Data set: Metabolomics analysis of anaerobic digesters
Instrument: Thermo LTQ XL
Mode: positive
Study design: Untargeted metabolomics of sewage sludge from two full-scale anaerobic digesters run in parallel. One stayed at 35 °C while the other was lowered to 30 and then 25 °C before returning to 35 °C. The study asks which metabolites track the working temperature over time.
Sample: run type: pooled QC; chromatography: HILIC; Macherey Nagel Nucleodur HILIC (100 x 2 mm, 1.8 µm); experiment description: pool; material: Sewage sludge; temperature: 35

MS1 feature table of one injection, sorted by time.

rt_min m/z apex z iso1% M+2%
17.68 261.130 9.4e3 - - -
17.68 196.907 9.1e3 - - -
17.69 325.073 2.5e4 - - -
17.69 192.052 1.5e4 - - -
17.69 324.061 1.2e4 - - -
17.69 176.139 9.3e3 - - -
17.71 240.999 1.7e4 - - -
17.71 309.098 1.5e4 - - -
17.71 196.903 1.2e4 - - -
17.74 164.117 4.1e4 - - -
17.74 326.067 3.1e4 - - -
17.74 150.094 1.9e4 - - -
17.74 193.142 1.6e4 - - -
17.75 140.002 3.5e5 - - -
17.75 463.302 9.8e3 - - -
17.77 182.031 1.2e4 - - -
17.77 172.152 1.0e4 - - -
17.78 81.988 2.5e4 - - -
17.80 88.075 2.7e5 - - -
17.80 290.500 8.8e3 - - -
17.81 286.125 1.3e4 - - -
17.81 87.091 8.3e3 - - -
17.83 64.015 3.0e5 - - -
17.83 144.982 4.5e4 - - -
17.83 268.097 2.8e4 - - -
17.83 200.042 8.2e3 - - -
17.84 217.049 1.4e4 - - -
17.84 98.975 1.4e4 - - -
17.84 112.895 1.3e4 - - -
17.84 167.963 9.4e3 - - -
17.84 286.102 8.7e3 - - -
17.84 278.955 8.4e3 - - -
17.86 164.116 4.4e4 - - -
17.86 286.120 3.1e4 - - -
17.86 99.091 2.7e4 - - -
17.86 286.098 9.9e3 - - -
17.87 164.106 1.2e5 - - -
17.87 101.071 1.7e4 - - -
17.87 165.050 1.4e4 - - -
17.90 164.080 2.3e4 - - -
17.90 124.087 1.3e4 - - -
17.90 98.975 9.7e3 - - -
17.92 146.093 2.8e4 - - -
17.92 289.114 1.2e4 - - -
17.92 164.091 1.0e4 - - -
17.92 89.079 8.3e3 - - -
17.96 158.996 1.2e5 - - -
17.96 325.073 2.7e4 - - -
17.96 296.966 1.2e4 - - -
17.96 105.042 1.1e4 - - -
17.96 194.724 8.3e3 - - -
17.98 157.974 1.2e4 - - -
18.01 130.161 1.8e4 - - -
18.01 141.113 1.3e4 - - -
18.01 164.086 8.9e3 - - -
18.02 193.143 1.4e4 - - -
18.02 164.123 1.3e4 - - -
18.02 81.520 1.1e4 - - -
18.02 200.027 9.5e3 - - -
18.05 130.491 1.6e4 - - -
18.05 206.992 1.3e4 - - -
18.05 234.945 1.2e4 - - -
18.07 268.103 2.6e4 - - -
18.07 326.067 2.6e4 - - -
18.07 204.141 2.1e4 - - -
18.07 286.128 1.2e4 - - -
18.07 220.021 9.9e3 - - -
18.07 77.004 9.4e3 - - -
18.08 166.106 3.0e5 - - -
18.08 140.002 2.8e5 - - -
18.10 146.980 2.3e4 - - -
18.10 158.985 1.8e4 - - -
18.10 290.500 1.2e4 - - -
18.10 104.992 1.1e4 - - -
18.10 100.112 1.1e4 - - -
18.10 196.904 1.1e4 - - -
18.10 310.092 9.0e3 - - -
18.11 268.103 3.2e4 - - -
18.11 286.106 2.8e4 - - -
18.11 286.107 2.5e4 - - -
18.11 358.368 9.8e3 - - -
18.13 268.098 3.2e4 - - -
18.14 164.171 2.6e4 - - -
18.14 286.100 1.1e4 - - -
18.14 183.061 1.0e4 - - -
18.16 146.099 2.1e4 - - -
18.16 232.019 1.4e4 - - -
18.16 98.975 1.3e4 - - -
18.16 195.122 1.0e4 - - -
18.16 202.027 9.2e3 - - -
18.17 146.094 3.7e4 - - -
18.17 195.918 1.0e4 - - -
18.19 193.143 1.3e4 - - -
18.21 64.015 3.2e5 - - -
18.23 183.047 3.6e4 - - -
18.23 158.982 1.1e4 - - -
18.24 219.017 1.1e5 - - -
18.26 118.086 2.2e4 - - -
18.26 207.159 1.8e4 - - -
18.26 193.143 1.3e4 - - -
18.26 98.975 1.2e4 - - -
18.26 192.052 1.1e4 - - -
18.27 99.091 2.3e4 - - -
18.27 149.117 1.1e4 - - -
18.29 120.966 1.3e4 - - -
18.29 310.091 1.1e4 - - -
18.29 267.172 1.0e4 - - -
18.33 64.015 3.1e5 1 2 -
18.33 218.033 8.8e4 - - -
18.33 402.047 9.2e3 - - -
18.35 286.107 3.1e4 - - -
18.35 59.061 2.4e4 - - -
18.35 150.094 2.1e4 - - -
18.35 118.086 1.7e4 - - -
18.35 309.099 1.3e4 - - -
18.35 183.061 9.5e3 - - -
18.38 123.091 3.5e5 - - -
18.39 163.968 2.0e4 - - -
18.39 75.099 1.9e4 - - -
18.39 81.987 1.7e4 - - -
18.41 286.129 1.3e4 - - -
18.42 325.073 2.9e4 - - -
18.42 200.019 1.3e4 - - -
18.42 77.004 1.2e4 - - -
18.42 234.945 8.5e3 - - -
18.44 120.966 2.1e4 - - -
18.44 286.098 1.4e4 - - -
18.45 199.180 1.6e4 - - -
18.45 163.132 1.4e4 - - -
18.45 158.986 1.2e4 - - -
18.45 247.454 1.0e4 - - -
18.45 109.076 8.3e3 - - -
18.47 286.123 2.1e4 - - -
18.47 255.955 1.7e4 - - -
18.47 289.112 1.4e4 - - -
18.48 124.087 1.6e4 - - -
18.48 164.127 1.3e4 - - -
18.48 193.144 1.2e4 - - -
18.50 164.118 3.1e4 - - -
18.50 164.079 9.3e3 - - -
18.51 155.154 9.6e3 - - -
18.53 268.103 3.0e4 - - -
18.53 164.140 1.7e4 - - -
18.53 141.113 9.4e3 - - -
18.53 168.123 9.3e3 - - -
18.54 164.129 1.5e4 - - -
18.54 164.088 1.2e4 - - -
18.54 402.046 1.1e4 - - -
18.54 147.096 9.0e3 - - -
18.57 325.072 2.6e4 - - -
18.57 104.992 1.3e4 - - -
18.59 290.500 1.0e4 - - -
18.59 235.943 9.9e3 - - -
18.59 104.107 8.6e3 - - -
18.60 98.975 1.6e4 - - -
18.62 286.106 3.7e4 - - -
18.62 200.027 1.3e4 - - -
18.62 200.019 1.1e4 - - -
18.62 479.276 9.6e3 - - -
18.62 354.941 9.1e3 - - -
18.65 146.094 2.2e4 - - -
18.65 305.087 1.6e4 - - -
18.65 60.045 1.1e4 - - -
18.65 60.043 1.1e4 - - -
18.66 88.075 1.7e5 - - -
18.66 325.072 3.4e4 - - -
18.66 164.079 2.2e4 - - -
18.66 164.140 2.0e4 - - -
18.66 66.150 9.8e3 - - -
18.66 105.042 8.7e3 - - -
18.68 235.943 1.1e4 - - -
18.69 310.092 1.4e4 - - -
18.69 165.050 1.2e4 - - -
18.69 168.122 1.1e4 - - -
18.69 157.974 1.1e4 - - -
18.69 247.454 8.6e3 - - -
18.71 64.015 2.7e5 - - -
18.71 164.106 8.4e4 - - -
18.71 166.112 2.5e4 - - -
18.71 288.120 1.5e4 - - -
18.72 98.975 1.3e4 - - -
18.72 165.117 8.8e3 - - -
18.75 326.067 3.0e4 - - -
18.75 81.988 1.9e4 - - -
18.75 100.112 9.5e3 - - -
18.75 195.918 9.2e3 - - -
18.77 64.015 3.0e5 - - -
18.77 268.096 3.5e4 1 31 32
18.77 164.140 2.3e4 - - -
18.78 164.079 2.6e4 - - -
18.78 101.071 2.2e4 - - -
18.78 212.086 1.5e4 - - -
18.78 211.505 1.5e4 - - -
18.78 267.172 1.1e4 - - -
18.78 217.049 9.9e3 - - -
18.80 204.141 1.8e4 - - -
18.80 130.491 1.5e4 - - -
18.81 181.028 2.4e5 - - -
18.81 99.091 2.7e4 - - -
18.81 164.119 2.4e4 - - -
18.81 120.966 1.4e4 - - -
18.81 104.992 1.3e4 - - -
18.81 243.287 9.3e3 - - -
18.83 112.895 1.3e4 - - -
18.84 268.098 2.8e4 - - -
18.84 98.975 1.5e4 - - -
18.86 325.073 2.8e4 - - -
18.86 158.153 1.1e4 - - -
18.87 114.091 2.9e4 - - -
18.87 182.031 1.3e4 - - -
18.87 77.004 1.1e4 - - -
18.88 157.974 1.1e4 - - -
18.88 77.071 9.0e3 - - -
18.90 286.122 2.3e4 - - -
18.90 235.943 1.1e4 - - -
18.90 164.090 9.6e3 - - -
18.90 195.122 8.3e3 - - -
18.92 164.106 7.5e4 - - -
18.93 88.075 2.1e5 - - -
18.93 61.047 9.5e3 - - -
18.93 234.945 9.3e3 - - -
18.93 306.263 8.7e3 - - -
18.94 164.135 8.3e3 - - -
18.96 286.120 4.0e4 - - -
18.96 130.160 2.2e4 - - -
18.96 200.027 1.4e4 - - -
18.96 200.019 1.4e4 - - -
18.96 141.005 8.9e3 - - -
18.96 358.367 8.8e3 - - -
18.97 286.106 2.6e4 - - -
18.97 101.071 1.5e4 - - -
18.97 204.995 1.5e4 - - -
18.99 81.987 2.5e4 - - -
18.99 158.984 1.3e4 - - -
18.99 141.113 8.5e3 - - -
19.00 140.001 2.7e5 - - -
19.00 183.047 3.1e4 - - -
19.02 289.113 1.3e4 - - -
19.05 268.103 3.1e4 - - -
19.05 288.117 2.9e4 - - -
19.05 286.127 1.5e4 - - -
19.05 166.116 1.5e4 - - -
19.05 193.142 1.3e4 - - -
19.06 165.107 2.3e4 - - -
19.06 146.095 1.1e4 - - -
19.06 157.974 1.0e4 - - -
19.09 64.015 3.0e5 - - -
19.09 140.001 2.4e5 - - -
19.09 88.075 1.9e5 - - -
19.09 183.061 9.4e3 - - -
19.09 236.945 9.2e3 - - -
19.12 120.966 1.8e4 - - -
19.12 196.904 9.2e3 - - -
19.14 178.125 4.4e4 - - -
19.14 286.124 1.0e4 - - -
19.14 419.276 9.2e3 - - -
19.17 123.091 3.5e5 - - -
19.17 64.015 2.7e5 - - -
19.17 232.018 1.6e4 - - -
19.17 98.975 1.4e4 - - -
19.17 324.061 1.4e4 - - -
19.17 241.528 1.3e4 - - -
19.17 104.107 1.0e4 - - -
19.18 286.108 3.6e4 - - -
19.18 130.161 2.2e4 - - -
19.18 77.071 1.1e4 - - -
19.18 141.113 9.9e3 - - -
19.20 158.985 1.1e4 - - -
19.20 222.005 9.7e3 - - -
19.21 151.096 1.6e4 - - -
19.23 164.105 6.3e4 - - -
19.24 309.098 1.6e4 - - -
19.24 194.716 1.0e4 - - -
19.24 458.347 9.3e3 - - -
19.26 123.091 3.2e5 - - -
19.26 64.015 2.4e5 - - -
19.27 114.091 1.6e4 - - -
19.27 158.153 1.0e4 - - -
19.29 164.107 1.2e5 - - -
19.29 146.094 2.8e4 - - -
19.29 256.964 2.1e4 - - -
19.29 241.049 1.2e4 - - -
19.30 240.999 1.0e4 - - -
19.32 204.995 1.4e4 - - -
19.32 286.097 1.3e4 - - -
19.32 391.284 1.1e4 - - -
19.33 146.093 2.1e4 - - -
19.35 164.122 1.9e4 - - -
19.35 124.095 1.7e4 - - -
19.35 278.921 1.0e4 - - -
19.36 98.975 1.3e4 - - -
19.38 89.071 1.0e4 - - -
19.38 200.018 9.4e3 - - -
19.39 164.140 2.0e4 - - -
19.41 60.063 2.0e4 - - -
19.41 193.142 9.9e3 - - -
19.42 309.098 1.1e4 - - -
19.42 236.945 9.1e3 - - -
19.45 144.982 4.5e4 - - -
19.45 326.068 2.4e4 - - -
19.45 120.966 1.6e4 - - -
19.47 325.073 3.2e4 - - -
19.47 286.128 1.3e4 - - -
19.47 222.005 9.2e3 - - -
19.47 141.005 9.2e3 - - -
19.50 164.080 2.2e4 - - -
19.50 146.099 1.7e4 - - -
19.50 193.142 8.4e3 - - -
19.51 98.975 1.5e4 - - -
19.51 243.287 1.2e4 - - -
19.53 79.989 3.4e5 - - -
19.53 286.121 3.2e4 - - -
19.53 114.091 3.0e4 - - -
19.53 100.112 1.2e4 - - -
19.53 200.019 1.0e4 - - -
19.53 402.047 9.2e3 - - -
19.56 289.112 1.5e4 - - -
19.57 268.097 3.6e4 - - -
19.57 261.130 1.0e4 - - -
19.57 105.042 9.3e3 - - -
19.59 118.086 1.6e4 - - -
19.59 309.099 1.5e4 - - -
19.59 166.116 1.3e4 - - -
19.59 196.901 8.8e3 - - -
19.59 414.321 8.7e3 - - -
19.60 140.002 2.3e5 - - -
19.60 232.018 1.3e4 - - -
19.62 64.015 2.6e5 - - -
19.62 164.140 2.4e4 - - -
19.62 164.088 1.1e4 - - -
19.63 99.091 1.6e4 - - -
19.63 100.112 8.5e3 - - -
19.65 183.047 3.0e4 - - -
19.65 240.999 9.6e3 - - -
19.65 164.132 9.2e3 - - -
19.65 158.153 9.2e3 - - -
19.66 101.071 2.0e4 - - -
19.66 211.505 1.5e4 - - -
19.66 81.520 9.7e3 - - -
19.66 146.095 9.3e3 - - -
19.68 164.106 8.0e4 - - -
19.68 130.161 2.3e4 - - -
19.68 124.095 1.5e4 - - -
19.68 267.172 1.4e4 - - -
19.68 324.062 1.3e4 - - -
19.69 164.123 1.4e4 - - -
19.69 286.129 1.2e4 - - -
19.69 419.277 1.1e4 - - -
19.69 89.071 9.7e3 - - -
19.71 164.107 1.1e5 - - -
19.71 81.987 1.9e4 - - -
19.71 286.099 1.2e4 - - -
19.71 130.491 9.8e3 - - -
19.71 124.087 9.4e3 - - -
19.72 140.001 2.0e5 1 4 -
19.72 164.140 1.7e4 - - -
19.74 326.068 2.1e4 - - -
19.77 286.126 1.2e4 - - -
19.77 112.895 1.1e4 - - -
19.77 294.895 1.0e4 - - -
19.77 165.965 8.8e3 - - -
19.78 164.113 1.5e5 - - -
19.79 286.106 4.5e4 - - -
19.79 200.018 1.2e4 - - -
19.81 164.049 2.5e4 - - -
19.81 158.984 1.0e4 - - -
19.81 104.992 8.7e3 - - -
19.82 286.103 2.8e4 - - -
19.82 164.140 2.1e4 - - -
19.84 140.001 2.1e5 - - -
19.84 268.103 3.3e4 - - -
19.84 118.086 1.8e4 - - -
19.84 310.091 1.2e4 - - -
19.84 163.132 8.8e3 - - -
19.87 286.131 1.0e4 - - -
19.87 96.921 8.5e3 - - -
19.88 144.982 4.1e4 - - -
19.88 268.099 2.3e4 - - -
19.88 164.124 1.6e4 - - -
19.88 164.080 8.4e3 - - -
19.88 222.005 8.3e3 - - -
19.90 286.107 3.1e4 - - -
19.91 99.091 1.9e4 - - -
19.91 419.276 8.2e3 - - -
19.93 81.988 2.2e4 - - -
19.93 218.996 8.9e3 - - -
19.94 158.012 4.0e4 - - -
19.94 384.082 2.6e4 - - -
19.94 326.066 2.2e4 - - -
19.94 305.087 2.1e4 - - -
19.94 593.201 1.3e4 - - -
19.94 288.120 1.2e4 - - -
19.94 269.100 1.1e4 - - -
19.94 236.945 1.1e4 - - -
19.96 75.099 1.2e4 - - -
19.96 235.944 8.6e3 - - -
19.97 193.143 8.8e3 - - -
19.99 196.905 9.4e3 - - -
19.99 195.122 9.0e3 - - -
20.00 164.106 1.1e5 - - -
